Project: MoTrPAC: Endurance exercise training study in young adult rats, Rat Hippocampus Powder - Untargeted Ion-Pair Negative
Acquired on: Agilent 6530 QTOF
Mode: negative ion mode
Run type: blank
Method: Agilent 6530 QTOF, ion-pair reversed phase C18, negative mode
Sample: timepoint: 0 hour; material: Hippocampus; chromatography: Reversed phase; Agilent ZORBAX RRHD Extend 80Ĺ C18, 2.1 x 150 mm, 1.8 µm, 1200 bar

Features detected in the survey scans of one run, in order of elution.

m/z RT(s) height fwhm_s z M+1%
824.920 388 8.6e2 5 - -
724.941 389 1.8e3 20 - -
592.944 389 1.7e3 13 - -
660.910 389 1.6e3 11 - -
500.959 389 1.4e3 18 - -
556.885 389 1.3e3 6 - -
478.880 389 1.2e3 40 - -
164.889 389 1.1e3 9 - -
678.890 389 1.1e3 25 - -
577.934 389 1.1e3 16 - -
818.894 389 1.1e3 17 - -
605.972 389 1.0e3 14 - -
760.915 389 9.5e2 7 - -
557.972 389 9.3e2 9 - -
508.949 389 7.8e2 7 - -
624.945 390 2.0e3 59 - -
536.911 390 1.7e3 23 - -
736.887 390 1.5e3 13 - -
718.907 390 1.5e3 17 - -
752.982 390 1.4e3 36 - -
788.952 390 1.3e3 25 - -
652.899 390 1.3e3 15 - -
734.905 390 1.2e3 12 - -
864.934 390 1.1e3 14 - -
860.898 390 1.0e3 11 - -
638.973 390 1.0e3 5 - -
706.950 391 1.9e3 19 - -
382.012 391 1.7e3 30 - -
674.942 391 1.5e3 87 - -
578.912 391 1.4e3 9 - -
599.962 391 1.3e3 29 - -
384.919 391 1.3e3 15 - -
656.952 391 1.2e3 12 - -
601.952 391 1.1e3 13 - -
158.891 391 8.4e2 11 - -
710.920 391 8.4e2 10 - -
680.862 391 8.2e2 6 - -
232.869 391 7.8e2 14 - -
492.946 392 1.7e3 8 - -
560.936 392 1.6e3 9 - -
512.923 392 1.4e3 9 - -
740.936 392 1.4e3 5 - -
612.902 392 1.3e3 43 - -
630.970 392 1.3e3 22 - -
800.904 392 9.5e2 18 - -
418.939 392 9.0e2 6 - -
596.956 392 8.5e2 11 - -
550.946 392 8.4e2 6 - -
583.961 392 8.4e2 5 - -
742.912 392 1.6e3 58 - -
456.937 392 1.2e3 23 - -
626.932 392 1.2e3 7 - -
218.007 392 1.1e3 14 - -
514.120 392 9.7e2 13 - -
629.994 392 9.0e2 17 - -
710.913 392 8.9e2 8 - -
566.975 393 1.5e3 8 - -
782.924 393 1.4e3 13 - -
642.930 393 1.4e3 16 - -
684.924 393 1.3e3 14 - -
570.912 393 1.1e3 8 - -
506.973 393 1.1e3 8 - -
752.871 393 1.0e3 5 - -
712.968 393 9.5e2 17 - -
133.924 393 8.9e2 16 - -
796.854 393 8.8e2 11 - -
575.945 393 8.6e2 25 - -
648.953 393 8.6e2 10 - -
1062.018 393 8.0e2 24 - -
484.975 394 1.9e3 38 - -
476.960 394 1.5e3 70 - -
296.900 394 1.5e3 11 - -
499.985 394 1.5e3 92 - -
554.884 394 1.3e3 8 - -
712.874 394 1.1e3 39 - -
672.956 394 9.3e2 14 - -
162.888 394 9.0e2 10 - -
744.989 394 8.6e2 24 - -
641.944 394 7.9e2 18 - -
794.869 394 7.5e2 15 - -
778.874 394 7.5e2 11 - -
532.919 395 1.5e3 38 - -
318.974 395 1.4e3 9 - -
638.876 395 1.4e3 33 - -
622.924 395 1.3e3 9 - -
466.974 395 1.2e3 17 - -
388.029 395 9.9e2 20 - -
688.956 395 9.1e2 10 - -
538.927 395 8.7e2 13 - -
842.889 395 7.9e2 15 - -
627.006 395 7.4e2 11 - -
536.911 396 1.6e3 20 - -
764.937 396 1.3e3 14 - -
520.956 396 1.3e3 9 - -
532.973 396 1.1e3 41 - -
508.994 396 9.4e2 7 - -
420.891 396 8.8e2 8 - -
766.930 396 8.4e2 40 - -
658.930 397 2.1e3 28 - -
255.233 397 1.9e3 50 - -
